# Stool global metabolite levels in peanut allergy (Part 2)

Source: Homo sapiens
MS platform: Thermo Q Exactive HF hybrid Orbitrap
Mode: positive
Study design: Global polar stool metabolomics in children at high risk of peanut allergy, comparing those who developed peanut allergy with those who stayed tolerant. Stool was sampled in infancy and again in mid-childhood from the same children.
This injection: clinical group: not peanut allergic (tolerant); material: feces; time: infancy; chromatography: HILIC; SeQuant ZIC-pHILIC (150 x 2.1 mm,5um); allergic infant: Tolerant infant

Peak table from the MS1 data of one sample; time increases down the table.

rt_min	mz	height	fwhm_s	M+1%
5.52	185.118	1.3e5	15	-
5.54	364.270	4.4e5	15	-
5.54	213.123	4.0e5	30	-
5.54	100.076	4.0e5	10	-
5.54	248.150	3.8e5	24	-
5.54	366.212	2.8e5	41	-
5.54	150.067	2.8e5	10	-
5.54	326.172	2.6e5	15	-
5.54	90.056	2.3e5	11	-
5.54	268.128	2.0e5	11	-
5.54	258.242	1.9e5	27	-
5.54	284.124	1.8e5	11	-
5.54	324.194	1.6e5	30	-
5.54	227.917	1.5e5	28	-
5.54	447.222	1.4e5	18	-
5.54	334.196	1.2e5	6	-
5.54	173.092	1.2e5	15	-
5.56	192.069	7.9e5	30	-
5.56	171.113	3.5e5	31	-
5.56	438.196	3.2e5	20	-
5.56	366.215	3.1e5	18	-
5.56	114.075	3.0e5	21	-
5.56	241.090	2.1e5	14	-
5.56	255.631	1.9e5	18	-
5.56	211.119	1.9e5	16	-
5.56	211.108	1.9e5	16	-
5.56	259.129	1.8e5	8	-
5.56	358.145	1.8e5	9	-
5.56	229.082	1.8e5	18	-
5.56	348.157	1.5e5	11	-
5.56	548.293	1.2e5	11	-
5.59	190.144	7.0e5	30	-
5.59	202.108	5.5e5	30	-
5.59	226.129	4.1e5	29	-
5.59	528.264	4.0e5	40	-
5.59	248.148	3.8e5	35	-
5.59	247.129	3.5e5	36	-
5.59	113.035	2.4e5	24	-
5.59	253.119	2.3e5	33	-
5.59	312.156	2.3e5	7	-
5.59	213.099	2.2e5	41	-
5.59	216.123	2.1e5	38	-
5.59	262.166	1.7e5	26	-
5.59	278.211	1.4e5	19	-
5.59	260.149	1.3e5	11	-
5.59	183.102	1.3e5	13	-
5.59	197.129	1.2e5	5	-
5.62	192.069	8.0e5	22	12
5.62	186.124	5.6e5	26	-
5.62	135.102	3.5e5	7	-
5.62	438.200	2.7e5	18	-
5.62	205.119	2.1e5	17	-
5.62	274.178	2.0e5	29	-
5.62	150.055	2.0e5	11	-
5.62	163.133	1.9e5	11	-
5.62	230.139	1.8e5	11	-
5.62	345.214	1.7e5	13	-
5.62	124.015	1.6e5	17	-
5.62	89.108	1.5e5	16	-
5.65	264.636	4.3e5	39	-
5.65	210.113	4.1e5	20	-
5.65	84.045	2.8e5	23	-
5.65	144.983	2.4e5	32	-
5.65	331.199	2.2e5	20	-
5.65	146.060	1.9e5	16	-
5.65	226.072	1.8e5	16	-
5.65	340.185	1.5e5	30	-
5.65	329.208	1.3e5	11	-
5.65	124.064	1.3e5	21	-
5.65	276.145	1.3e5	23	-
5.65	455.249	1.2e5	11	-
5.67	227.164	8.1e5	12	-
5.67	377.144	6.8e5	22	20
5.67	196.097	3.8e5	33	-
5.67	242.121	3.7e5	34	-
5.67	358.199	1.7e5	31	-
5.67	134.082	1.5e5	9	-
5.67	326.189	1.4e5	20	-
5.67	280.137	1.3e5	15	-
5.67	174.059	1.3e5	19	-
5.67	243.116	1.3e5	23	-
5.70	279.135	7.3e5	25	18
5.70	454.199	6.2e5	21	18
5.70	223.108	5.9e5	29	-
5.70	230.158	5.2e5	39	-
5.70	133.098	3.7e5	10	-
5.70	234.134	3.6e5	18	-
5.70	247.130	3.4e5	18	-
5.70	213.124	3.2e5	22	-
5.70	150.067	2.6e5	12	-
5.70	286.175	2.3e5	56	-
5.70	262.164	1.8e5	39	-
5.70	377.194	1.7e5	23	-
5.70	86.061	1.7e5	17	-
5.70	218.102	1.5e5	12	-
5.70	529.269	1.5e5	29	-
5.70	268.130	1.4e5	17	-
5.70	346.142	1.4e5	36	-
5.70	227.227	1.4e5	23	-
5.70	345.215	1.3e5	6	-
5.73	217.119	5.6e5	26	-
5.73	234.085	5.6e5	22	-
5.73	206.081	4.1e5	20	-
5.73	264.638	3.8e5	34	-
5.73	133.098	3.8e5	21	-
5.73	316.185	2.8e5	31	-
5.73	243.134	2.4e5	24	-
5.73	264.143	2.4e5	25	-
5.73	205.119	2.1e5	10	-
5.73	253.117	1.9e5	34	-
5.73	226.291	1.9e5	20	-
5.73	250.087	1.9e5	18	-
5.73	238.107	1.9e5	9	-
5.73	286.177	1.8e5	54	-
5.73	146.061	1.8e5	8	-
5.73	245.121	1.5e5	17	-
5.73	255.630	1.5e5	11	-
5.73	150.055	1.2e5	6	-
5.75	279.133	6.8e5	26	19
5.75	187.075	6.1e5	33	-
5.75	377.147	5.4e5	25	-
5.75	254.151	4.0e5	23	-
5.75	559.295	3.3e5	55	36
5.75	171.085	3.1e5	28	-
5.75	84.045	3.0e5	23	-
5.75	128.082	2.8e5	13	-
5.75	316.188	2.7e5	27	-
5.75	475.178	2.7e5	15	-
5.75	358.195	2.4e5	21	-
5.75	239.138	2.2e5	26	-
5.75	182.081	2.1e5	50	-
5.75	331.196	1.9e5	29	-
5.75	381.175	1.9e5	23	-
5.75	221.092	1.7e5	17	-
5.75	312.153	1.7e5	19	-
5.75	270.144	1.5e5	35	-
5.75	258.244	1.4e5	20	-
5.75	150.092	1.4e5	37	-
5.75	180.102	1.3e5	21	-
5.78	224.092	8.0e5	25	-
5.78	325.186	7.5e5	35	-
5.78	227.043	5.9e5	10	-
5.78	221.096	4.8e5	25	-
5.78	224.139	4.5e5	38	-
5.78	528.270	4.3e5	32	-
5.78	559.301	3.2e5	50	38
5.78	95.061	3.2e5	23	-
5.78	208.101	2.9e5	25	-
5.78	128.082	2.6e5	15	-
5.78	192.030	2.4e5	19	-
5.78	290.170	2.4e5	68	-
5.78	272.159	2.2e5	29	-
5.78	274.175	2.2e5	35	-
5.78	247.112	2.0e5	18	-
5.78	236.149	1.9e5	20	-
5.78	274.141	1.8e5	26	-
5.78	145.097	1.8e5	16	-
5.78	282.143	1.7e5	25	-
5.78	214.108	1.7e5	21	-
5.78	192.123	1.6e5	23	-
5.78	218.139	1.6e5	26	-
5.78	271.128	1.6e5	18	-
5.78	226.979	1.5e5	24	-
5.78	258.144	1.4e5	26	-
5.78	262.130	1.3e5	36	-
5.78	230.139	1.3e5	9	-
5.78	441.234	1.2e5	7	-
5.78	505.297	1.2e5	16	-
5.78	201.087	1.2e5	19	-
5.80	152.071	1.9e5	8	-
5.80	172.044	1.8e5	18	-
5.80	90.092	1.6e5	39	-
5.80	239.103	1.4e5	31	-
5.80	255.633	1.3e5	15	-
5.83	216.124	2.4e5	43	-
5.83	111.045	2.0e5	21	-
5.83	227.068	1.6e5	19	-
5.85	191.111	7.1e5	27	-
5.85	242.114	5.4e5	6	-
5.85	178.108	5.3e5	22	-
5.85	184.109	4.7e5	19	-
5.85	214.119	4.4e5	21	-
5.85	197.092	3.8e5	30	-
5.85	88.076	2.9e5	24	-
5.85	272.162	2.9e5	18	-
5.85	242.123	2.2e5	6	-
5.85	227.137	2.2e5	32	-
5.85	504.268	2.1e5	18	38
5.85	150.078	2.0e5	19	-
5.85	234.134	1.9e5	4	-
5.85	232.154	1.9e5	28	-
5.85	132.102	1.7e5	20	-
5.85	196.098	1.7e5	6	-
5.85	381.179	1.5e5	32	-
5.85	102.056	1.5e5	16	-
5.85	210.124	1.3e5	17	-
5.85	218.103	1.3e5	10	-
5.88	169.061	7.7e5	20	-
5.88	325.188	7.4e5	22	-
5.88	202.108	4.9e5	17	-
5.88	189.096	4.2e5	21	-
5.88	199.108	3.7e5	21	-
5.88	190.126	3.7e5	13	-
5.88	220.137	2.9e5	52	-
5.88	137.071	2.7e5	24	-
5.88	538.241	2.6e5	35	34
5.88	226.108	2.5e5	25	-
5.88	210.113	2.4e5	15	-
5.88	232.137	2.4e5	33	-
5.88	210.088	2.3e5	14	-
5.88	290.172	2.1e5	23	-
5.88	296.159	2.1e5	40	-
5.88	381.212	2.0e5	38	-
5.88	581.278	1.9e5	35	-
5.88	153.066	1.8e5	29	-
5.88	152.071	1.7e5	30	-
5.88	157.086	1.6e5	15	-
5.88	270.163	1.6e5	20	-
5.88	312.157	1.5e5	15	-
5.88	271.130	1.5e5	20	-
5.88	248.151	1.5e5	9	-
5.88	225.124	1.5e5	36	-
5.88	81.053	1.5e5	92	-
5.88	342.165	1.4e5	19	-
5.88	102.055	1.4e5	12	-
5.88	300.144	1.3e5	23	-
5.88	208.064	1.3e5	21	-
5.88	178.090	1.3e5	16	-
5.90	142.087	5.7e5	15	-
5.90	171.052	1.5e5	31	-
5.90	294.256	1.3e5	38	-
5.93	144.102	4.1e5	12	-
5.93	210.096	3.9e5	6	-
5.93	353.180	2.5e5	32	-
5.93	168.066	2.4e5	12	-
5.93	303.169	2.1e5	28	-
5.93	126.055	2.0e5	20	-
5.93	439.180	2.0e5	14	-
5.93	504.263	1.8e5	21	-
5.93	367.159	1.5e5	46	-
5.93	238.107	1.2e5	36	-
5.93	98.061	1.2e5	16	-
5.95	256.086	2.7e5	17	-
5.95	216.087	2.7e5	37	-
5.95	223.119	2.3e5	20	-
5.95	210.076	2.3e5	13	-
5.95	274.138	1.6e5	25	-
5.95	184.061	1.5e5	19	-
5.95	100.040	1.4e5	7	-
5.95	232.119	1.4e5	14	-
5.95	117.066	1.3e5	14	-
5.97	117.074	5.1e5	17	-
5.97	135.102	4.0e5	58	-
5.97	226.120	3.4e5	18	-
5.97	353.183	3.0e5	29	-
5.97	160.133	2.5e5	12	-
5.97	295.164	2.0e5	41	-
5.97	156.063	1.6e5	14	-
5.97	224.103	1.6e5	36	-
5.97	265.138	1.5e5	23	-
5.97	343.196	1.5e5	39	-
5.97	236.150	1.4e5	33	-
5.97	141.066	1.2e5	25	-
6.00	92.071	6.5e5	15	-
6.00	197.093	2.7e5	19	-
6.00	256.083	2.3e5	20	-
6.00	134.109	1.9e5	19	-
6.00	224.104	1.6e5	21	-
6.00	294.252	1.5e5	48	-
6.00	264.145	1.5e5	24	-
6.02	160.061	3.8e5	13	-
6.02	309.157	2.4e5	27	-
6.02	271.139	2.3e5	26	-
6.02	216.088	1.8e5	38	-
6.02	134.054	1.8e5	12	-
6.02	100.059	1.5e5	16	-
6.02	144.066	1.5e5	11	-
6.02	210.106	1.3e5	23	-
6.02	257.114	1.3e5	9	-
6.04	167.057	3.2e5	19	-
6.04	294.183	3.0e5	27	-
6.04	271.141	2.8e5	21	-
6.04	137.072	2.2e5	7	-
6.04	233.151	2.0e5	8	-
6.04	268.105	1.9e5	17	-
6.04	268.103	1.8e5	23	-
6.04	126.055	1.7e5	20	-
6.04	221.096	1.7e5	15	-
6.04	72.082	1.6e5	41	-
6.04	262.127	1.5e5	23	-
6.07	114.055	3.7e5	29	-
6.07	309.154	2.5e5	18	-
6.07	204.107	1.9e5	16	-
6.07	303.172	1.8e5	36	-
6.07	210.124	1.8e5	19	-
6.07	254.132	1.5e5	23	-
6.09	380.208	8.1e5	35	26
6.09	236.102	3.8e5	24	-
6.09	179.057	1.3e5	11	-
6.09	219.087	1.2e5	17	-
6.11	115.076	4.6e5	21	-
6.11	160.134	3.7e5	15	-
6.11	294.180	3.2e5	30	-
6.11	100.094	1.9e5	15	-
6.11	232.155	1.6e5	37	-
6.11	184.061	1.6e5	20	-
6.11	124.040	1.2e5	21	-
6.13	209.093	5.2e5	13	-
6.13	162.076	4.0e5	26	-
6.13	224.140	3.7e5	24	-
6.13	190.050	3.4e5	21	-
6.13	236.104	3.3e5	22	-
6.13	295.167	2.3e5	35	-
6.13	215.102	2.3e5	12	-
6.13	201.095	2.0e5	20	-
6.13	159.085	1.9e5	37	-
6.13	229.065	1.9e5	27	-
6.13	296.162	1.8e5	32	-
6.13	293.123	1.6e5	23	-
6.13	209.129	1.6e5	18	-
6.13	172.044	1.5e5	14	-
6.13	218.121	1.3e5	5	-
6.13	342.193	1.3e5	17	-
6.13	90.092	1.3e5	37	-
6.16	339.165	6.5e5	24	-
6.16	204.087	3.9e5	14	-
6.16	118.087	3.4e5	39	-
6.16	202.108	3.4e5	20	-
6.16	290.172	2.1e5	17	-
6.16	251.105	1.6e5	24	-
6.16	301.160	1.4e5	27	-
6.16	208.065	1.4e5	17	-
6.16	147.066	1.3e5	37	-
6.18	229.118	4.1e5	31	-
6.18	145.097	2.5e5	12	-
6.18	229.063	1.5e5	27	-
6.18	342.189	1.4e5	27	-
6.18	159.113	1.4e5	27	-
6.18	238.109	1.4e5	17	-
6.18	144.077	1.3e5	15	-
6.20	339.168	6.6e5	23	13
6.20	382.195	3.9e5	41	-
6.20	151.062	2.3e5	8	-
6.20	81.045	2.2e5	13	-
6.20	243.144	1.9e5	22	-
6.20	204.106	1.9e5	30	-
6.20	182.079	1.7e5	11	-
6.20	257.112	1.6e5	21	-
6.20	161.094	1.5e5	12	-
6.20	231.085	1.4e5	20	-
6.23	348.190	1.4e5	19	-
6.23	374.231	1.3e5	34	-
6.25	460.241	3.8e5	32	-
6.25	382.199	2.8e5	41	-
6.25	243.146	2.5e5	26	-
6.25	117.055	1.5e5	23	-
6.28	204.087	4.4e5	14	-
6.28	460.237	3.9e5	17	-
6.28	151.062	3.2e5	13	-
6.28	200.103	2.8e5	12	-
6.28	145.098	2.7e5	21	-
6.28	188.038	2.3e5	24	-
6.28	182.082	2.2e5	42	-
6.28	190.050	2.0e5	9	-
6.28	261.165	1.8e5	32	-
6.28	216.124	1.7e5	51	-
6.28	119.082	1.6e5	17	-
6.28	348.194	1.5e5	21	-
6.28	374.227	1.4e5	35	-
6.30	229.119	4.5e5	25	-
6.30	242.101	3.6e5	17	-
6.30	226.108	2.9e5	17	-
6.30	157.061	1.5e5	10	-
6.30	301.175	1.3e5	39	-
6.30	292.131	1.3e5	24	-
6.33	229.098	7.1e5	15	-
6.33	184.072	6.1e5	17	-
6.33	190.127	4.8e5	34	-
6.33	231.085	3.5e5	26	-
6.33	189.028	2.6e5	17	-
6.33	132.102	1.8e5	9	-
6.33	187.116	1.4e5	17	-
6.35	185.129	6.9e5	17	8
6.35	126.055	1.5e5	14	-
6.38	374.169	4.1e5	28	-
6.38	376.250	3.4e5	37	36
6.38	202.108	2.8e5	17	-
6.38	162.059	2.4e5	14	-
6.38	225.124	1.2e5	21	-
6.38	257.114	1.2e5	35	-
6.40	229.155	6.9e5	11	-
6.40	150.113	4.7e5	14	-
6.40	231.085	3.5e5	14	-
6.40	233.104	2.7e5	20	-
6.40	144.983	2.6e5	34	-
6.40	245.097	1.9e5	18	-
6.42	223.108	7.1e5	17	11
6.42	246.144	5.6e5	33	-
6.42	374.173	4.7e5	24	22
6.42	376.246	4.2e5	34	28
